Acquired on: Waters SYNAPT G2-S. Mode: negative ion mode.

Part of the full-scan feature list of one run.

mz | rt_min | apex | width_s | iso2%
353.110 | 1.52 | 1.1e3 | 5 | -
405.085 | 1.52 | 1.0e3 | 9 | -
296.060 | 1.52 | 8.9e2 | 4 | -
278.033 | 1.52 | 6.8e2 | 7 | -
285.053 | 1.52 | 5.2e2 | 8 | -
493.122 | 1.52 | 3.8e2 | 9 | -
485.093 | 1.53 | 3.9e3 | 3 | -
583.060 | 1.53 | 3.1e3 | 3 | -
669.099 | 1.53 | 2.7e3 | 5 | -
501.067 | 1.53 | 2.6e3 | 4 | -
195.033 | 1.53 | 1.7e3 | 6 | -
219.077 | 1.53 | 1.6e3 | 3 | -
248.024 | 1.53 | 1.3e3 | 5 | -
577.051 | 1.53 | 1.2e3 | 4 | -
276.109 | 1.53 | 1.1e3 | 4 | -
634.073 | 1.53 | 1.0e3 | 6 | -
356.063 | 1.53 | 1.0e3 | 11 | -
433.078 | 1.53 | 8.4e2 | 19 | -
394.913 | 1.53 | 8.0e2 | 4 | -
453.087 | 1.53 | 6.3e2 | 15 | -
302.087 | 1.53 | 5.7e2 | 6 | -
660.183 | 1.53 | 5.3e2 | 6 | -
153.019 | 1.53 | 5.0e2 | 7 | -
341.087 | 1.53 | 4.5e2 | 5 | -
617.069 | 1.53 | 4.0e2 | 9 | -
685.077 | 1.53 | 3.8e2 | 11 | -
205.035 | 1.55 | 5.4e3 | 4 | -
203.997 | 1.55 | 5.0e3 | 5 | -
213.088 | 1.55 | 4.3e3 | 4 | -
379.035 | 1.55 | 3.7e3 | 4 | -
120.012 | 1.55 | 3.7e3 | 3 | -
297.119 | 1.55 | 3.3e3 | 3 | -
305.047 | 1.55 | 2.6e3 | 10 | -
171.066 | 1.55 | 2.2e3 | 6 | -
330.077 | 1.55 | 1.5e3 | 4 | -
275.024 | 1.55 | 1.4e3 | 5 | -
723.111 | 1.55 | 1.3e3 | 4 | -
230.997 | 1.55 | 1.0e3 | 6 | -
224.963 | 1.55 | 8.7e2 | 5 | -
369.141 | 1.55 | 7.8e2 | 5 | -
351.003 | 1.55 | 6.9e2 | 4 | -
408.095 | 1.55 | 6.2e2 | 8 | -
377.112 | 1.55 | 3.6e2 | 4 | -
296.948 | 1.57 | 4.3e3 | 6 | -
454.193 | 1.57 | 3.2e3 | 5 | -
135.045 | 1.57 | 2.6e3 | 7 | -
200.986 | 1.57 | 2.1e3 | 5 | -
529.079 | 1.57 | 2.1e3 | 5 | -
331.097 | 1.57 | 1.8e3 | 5 | -
121.029 | 1.57 | 1.7e3 | 16 | -
266.034 | 1.57 | 1.7e3 | 14 | -
269.078 | 1.57 | 1.7e3 | 3 | -
179.035 | 1.57 | 1.7e3 | 6 | -
986.154 | 1.57 | 1.7e3 | 3 | -
227.056 | 1.57 | 1.6e3 | 3 | -
186.077 | 1.57 | 1.5e3 | 5 | -
481.061 | 1.57 | 1.4e3 | 3 | -
357.971 | 1.57 | 1.1e3 | 4 | -
287.089 | 1.57 | 1.1e3 | 6 | -
552.162 | 1.57 | 9.3e2 | 10 | -
208.989 | 1.57 | 9.1e2 | 5 | -
300.120 | 1.57 | 8.6e2 | 9 | -
206.996 | 1.57 | 7.4e2 | 6 | -
298.946 | 1.57 | 6.9e2 | 4 | -
203.055 | 1.57 | 6.4e2 | 5 | -
471.098 | 1.57 | 6.2e2 | 18 | -
425.042 | 1.57 | 6.0e2 | 6 | -
274.987 | 1.57 | 5.4e2 | 17 | -
304.052 | 1.57 | 4.4e2 | 9 | -
476.126 | 1.57 | 4.0e2 | 7 | -
318.131 | 1.57 | 3.4e2 | 5 | -
162.023 | 1.59 | 4.5e3 | 5 | -
309.119 | 1.59 | 4.5e3 | 11 | -
238.021 | 1.59 | 4.1e3 | 6 | -
220.993 | 1.59 | 3.0e3 | 5 | -
354.083 | 1.59 | 2.2e3 | 4 | -
172.061 | 1.59 | 1.6e3 | 7 | -
389.109 | 1.59 | 1.5e3 | 7 | -
293.034 | 1.59 | 1.4e3 | 3 | -
341.147 | 1.59 | 9.3e2 | 9 | -
458.032 | 1.59 | 7.7e2 | 8 | -
287.037 | 1.59 | 6.0e2 | 8 | -
335.045 | 1.59 | 5.2e2 | 8 | -
220.976 | 1.60 | 3.1e3 | 4 | -
574.096 | 1.60 | 2.4e3 | 3 | -
243.052 | 1.60 | 1.1e3 | 7 | -
616.248 | 1.60 | 6.7e2 | 5 | -
128.071 | 1.60 | 6.2e2 | 7 | -
160.061 | 1.62 | 4.1e3 | 3 | -
244.082 | 1.62 | 3.9e3 | 6 | -
359.063 | 1.62 | 2.6e3 | 7 | -
184.061 | 1.62 | 2.2e3 | 5 | -
173.987 | 1.62 | 6.2e2 | 9 | -
368.099 | 1.62 | 4.9e2 | 9 | -
267.073 | 1.64 | 5.7e3 | 7 | -
265.093 | 1.64 | 5.0e3 | 5 | -
211.072 | 1.64 | 4.3e3 | 6 | -
337.077 | 1.64 | 4.2e3 | 6 | -
232.082 | 1.64 | 2.8e3 | 9 | -
542.114 | 1.64 | 2.6e3 | 6 | -
